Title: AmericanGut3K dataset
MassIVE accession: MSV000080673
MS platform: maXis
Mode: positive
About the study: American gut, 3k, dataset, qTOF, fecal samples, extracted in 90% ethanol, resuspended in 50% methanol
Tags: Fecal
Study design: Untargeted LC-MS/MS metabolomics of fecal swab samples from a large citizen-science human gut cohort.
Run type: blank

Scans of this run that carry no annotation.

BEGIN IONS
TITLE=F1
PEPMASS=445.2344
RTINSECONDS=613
90.9750 194
95.0836 180
115.0792 243
123.1151 222
133.0878 166
139.0777 180
140.0679 173
165.0937 153
187.9960 173
267.1262 160
277.2347 243
279.1583 111
340.3143 180
353.2219 298
378.9514 187
380.2055 166
399.2328 139
401.2218 166
426.2441 187
437.9910 118
443.2966 375
443.3385 999
END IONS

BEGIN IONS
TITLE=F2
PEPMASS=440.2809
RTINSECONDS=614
121.1034 95
176.0398 111
178.1722 69
203.1328 75
214.2565 62
227.2044 220
234.8886 82
270.9723 102
289.1221 69
292.0906 85
313.8453 92
319.1895 82
326.9018 65
338.2943 88
357.1849 108
377.9530 59
396.9948 102
423.2379 69
424.8564 69
435.3132 72
438.2408 197
438.5025 999
END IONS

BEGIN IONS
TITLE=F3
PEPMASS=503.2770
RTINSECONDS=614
228.0231 29
249.0442 48
283.2671 38
354.2258 48
359.2088 29
365.0111 48
371.2217 31
447.2384 35
455.9780 42
457.2771 80
458.2782 46
458.3152 53
500.3624 33
501.2461 57
501.3590 350
503.2845 999
END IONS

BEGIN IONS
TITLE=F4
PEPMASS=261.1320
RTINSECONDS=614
90.9761 102
217.9317 71
228.8887 48
233.9074 79
243.8845 50
261.1289 999
END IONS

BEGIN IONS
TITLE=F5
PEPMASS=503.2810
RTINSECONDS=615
87.0516 46
88.0471 41
109.1036 54
170.0302 42
190.9097 36
236.9721 42
272.9705 69
277.0775 39
283.2852 42
288.8669 39
295.1715 59
304.9874 57
311.3014 47
334.8889 38
336.2233 46
342.2061 33
427.1532 54
457.2896 95
460.9836 46
501.2370 42
501.3595 132
503.2845 999
END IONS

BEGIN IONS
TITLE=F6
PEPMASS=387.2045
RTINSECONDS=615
133.0856 255
147.0923 165
216.9237 138
269.2461 207
283.1508 214
327.2491 282
341.1994 689
347.3683 186
368.3708 158
371.2238 145
385.2177 145
385.2531 999
385.2941 276
END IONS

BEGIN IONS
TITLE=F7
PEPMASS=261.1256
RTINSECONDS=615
212.8833 733
238.8833 666
258.1731 999
259.2427 699
END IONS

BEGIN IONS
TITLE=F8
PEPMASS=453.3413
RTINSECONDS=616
80.0603 30
158.9588 36
187.0357 416
188.0413 90
199.9924 36
205.0538 34
218.2573 27
284.2611 36
286.1429 44
310.2762 27
367.8329 42
372.9817 30
383.1957 43
395.1650 40
407.3370 30
417.4406 42
436.3426 38
442.3412 36
450.9444 30
451.2272 34
451.3123 32
453.3350 999
END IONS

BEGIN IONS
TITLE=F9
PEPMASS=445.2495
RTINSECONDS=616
89.0573 144
107.9652 139
166.0972 185
240.0754 92
251.0233 121
271.0929 144
296.1828 127
299.0727 121
317.1851 121
371.9920 173
399.2403 537
400.2442 92
412.7490 98
415.2276 144
443.0411 208
443.3025 999
END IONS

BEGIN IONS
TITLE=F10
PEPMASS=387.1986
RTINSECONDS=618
102.1256 77
133.0824 86
216.9217 97
244.1299 57
296.3303 68
335.9098 71
341.1867 71
368.2666 60
384.9571 49
385.2544 351
387.1997 999
END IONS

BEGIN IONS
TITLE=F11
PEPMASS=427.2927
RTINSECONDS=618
81.0411 421
90.9754 657
100.1166 841
162.9955 710
163.0572 683
165.0974 788
177.1255 578
205.1215 736
207.1025 500
213.0393 631
219.1366 447
311.1024 683
359.1418 421
378.9035 500
384.9724 710
425.1640 604
425.2859 999
425.4856 578
END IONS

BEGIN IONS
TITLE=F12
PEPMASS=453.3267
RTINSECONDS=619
117.9600 119
133.0880 82
157.1180 82
158.1213 85
187.0401 999
188.0405 266
189.0369 82
205.0439 150
216.0588 85
216.9257 82
274.1519 85
288.0628 99
363.7863 119
371.1761 113
383.1801 92
392.9804 82
393.1837 85
393.2336 99
434.3799 102
450.7487 106
450.9801 92
451.2437 136
END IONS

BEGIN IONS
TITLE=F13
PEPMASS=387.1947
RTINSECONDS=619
158.9677 71
168.0447 63
189.0978 45
218.0764 58
283.1564 149
341.1541 50
341.1981 71
385.2520 294
385.2989 128
387.1999 999
END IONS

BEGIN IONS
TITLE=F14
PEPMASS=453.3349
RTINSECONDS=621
90.9753 65
140.8999 54
182.9025 57
187.0361 404
188.0441 101
205.0390 32
226.9515 67
246.9954 48
365.9874 63
369.0026 52
378.0771 73
388.9989 38
394.3220 32
410.9825 42
413.0016 61
451.2460 59
453.3319 999
END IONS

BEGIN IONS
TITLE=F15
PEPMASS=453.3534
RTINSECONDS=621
98.9798 82
187.0370 999
188.0417 52
203.0596 52
205.0475 84
215.7999 71
218.9322 48
239.1924 59
253.1265 59
269.1383 50
318.7911 93
318.8252 63
322.1590 39
355.1954 54
389.8187 61
391.1981 63
393.2154 71
409.4660 87
411.0024 52
411.2779 43
451.1975 61
451.2509 50
END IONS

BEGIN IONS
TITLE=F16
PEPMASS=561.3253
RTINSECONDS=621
87.0454 55
90.9699 34
162.1107 49
163.0011 42
224.9759 80
261.8785 51
265.1424 40
280.1590 37
282.2737 45
310.3028 36
311.2924 34
368.8715 48
399.2417 48
424.9917 45
458.2931 34
497.2216 37
513.3726 54
515.3170 73
559.3303 73
559.3821 559
559.5182 330
561.3289 999
END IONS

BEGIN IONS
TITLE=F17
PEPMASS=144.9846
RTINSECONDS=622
101.9261 52
103.9599 57
117.9560 55
118.9658 42
121.9672 999
128.9648 29
131.9605 215
144.9815 532
END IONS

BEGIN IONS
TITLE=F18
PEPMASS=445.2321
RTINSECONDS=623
133.9921 360
157.1130 383
177.0910 418
179.0667 279
189.0938 314
191.0316 337
216.0612 314
233.1682 279
237.1069 279
247.0261 279
247.0571 348
249.0472 279
281.9901 279
308.1559 372
352.6847 569
381.6942 395
391.2162 546
399.2343 871
400.2385 290
443.2752 581
443.3036 848
443.3322 999
END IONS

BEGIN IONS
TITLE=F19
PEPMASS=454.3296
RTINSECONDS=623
102.1286 190
122.0915 169
157.1203 155
158.1252 218
178.8925 232
187.0078 155
187.0368 915
188.0472 401
205.0492 387
226.9469 218
273.7993 141
309.2379 120
341.2076 176
350.2804 211
372.9015 197
400.7770 274
428.9713 246
448.2511 134
452.5178 289
454.3337 999
END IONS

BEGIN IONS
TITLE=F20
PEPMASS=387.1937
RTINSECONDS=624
133.9750 79
281.0785 94
283.1442 85
341.2100 112
343.2007 52
385.2148 67
385.2629 188
387.1985 999
END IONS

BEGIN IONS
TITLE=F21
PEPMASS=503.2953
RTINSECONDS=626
90.9768 581
170.0867 650
202.0427 558
237.2252 674
264.1783 604
289.2609 511
400.9511 697
405.2641 836
416.2446 627
418.9554 697
433.0248 859
437.1925 558
444.1982 558
458.2765 767
463.0086 604
478.9746 674
480.9924 767
484.0718 511
489.3978 604
501.2810 581
501.3489 720
501.3756 999
END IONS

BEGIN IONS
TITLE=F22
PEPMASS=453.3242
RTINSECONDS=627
99.0778 71
119.0832 111
133.9722 119
140.9755 107
179.0412 83
186.8603 79
187.0378 999
188.0354 230
205.0371 127
221.1308 95
263.0873 127
288.8651 91
332.8643 115
339.1816 67
377.1582 107
447.4479 63
450.5090 91
451.1786 63
451.2245 250
451.2651 75
END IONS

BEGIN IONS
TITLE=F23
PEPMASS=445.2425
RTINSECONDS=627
158.9619 35
177.0871 54
208.9641 35
223.0909 38
343.2139 60
345.1948 32
361.2042 45
372.1799 46
399.2416 138
400.2434 32
407.1871 48
427.2091 35
443.2934 126
443.3295 146
445.2413 999
END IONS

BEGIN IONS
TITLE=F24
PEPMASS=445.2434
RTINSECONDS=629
90.9757 38
118.9640 36
149.1335 44
162.1107 49
275.0956 33
276.9514 43
291.2241 43
299.1478 43
317.0887 46
342.0258 35
353.1730 51
379.0236 31
388.7619 38
399.2325 43
400.2461 31
441.3024 26
443.3333 200
445.2447 999
END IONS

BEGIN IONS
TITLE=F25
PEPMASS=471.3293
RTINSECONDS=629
95.0902 96
115.9629 77
133.0860 55
133.9770 74
148.1209 72
187.0749 62
200.9449 41
241.0801 96
250.1772 57
275.1851 74
338.1711 53
371.7591 50
395.2365 72
427.2665 55
439.2384 60
453.3439 41
455.6991 62
468.3528 105
468.9915 60
469.3395 74
469.3747 46
471.3244 999
END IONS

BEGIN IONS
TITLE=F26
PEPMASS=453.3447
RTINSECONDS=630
117.9625 77
162.0495 70
173.8728 64
182.9011 66
187.0365 999
188.0385 195
216.9228 64
228.0581 57
251.0158 43
283.2603 45
288.0253 68
317.9053 68
319.7850 59
326.8794 59
350.1839 48
371.1431 66
386.9883 52
391.2397 64
406.9521 66
407.3358 57
433.2019 57
451.4468 64
END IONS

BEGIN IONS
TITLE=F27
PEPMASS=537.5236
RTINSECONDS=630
95.0661 18
95.0867 14
124.0810 15
196.0343 11
253.2637 12
254.2501 28
281.2962 104
282.2796 999
283.2538 14
283.2827 191
295.1468 11
299.3055 174
300.3145 14
310.3103 28
327.2132 14
357.2005 11
368.9862 11
371.1616 12
489.7922 19
522.4576 11
531.4165 13
535.8839 13
END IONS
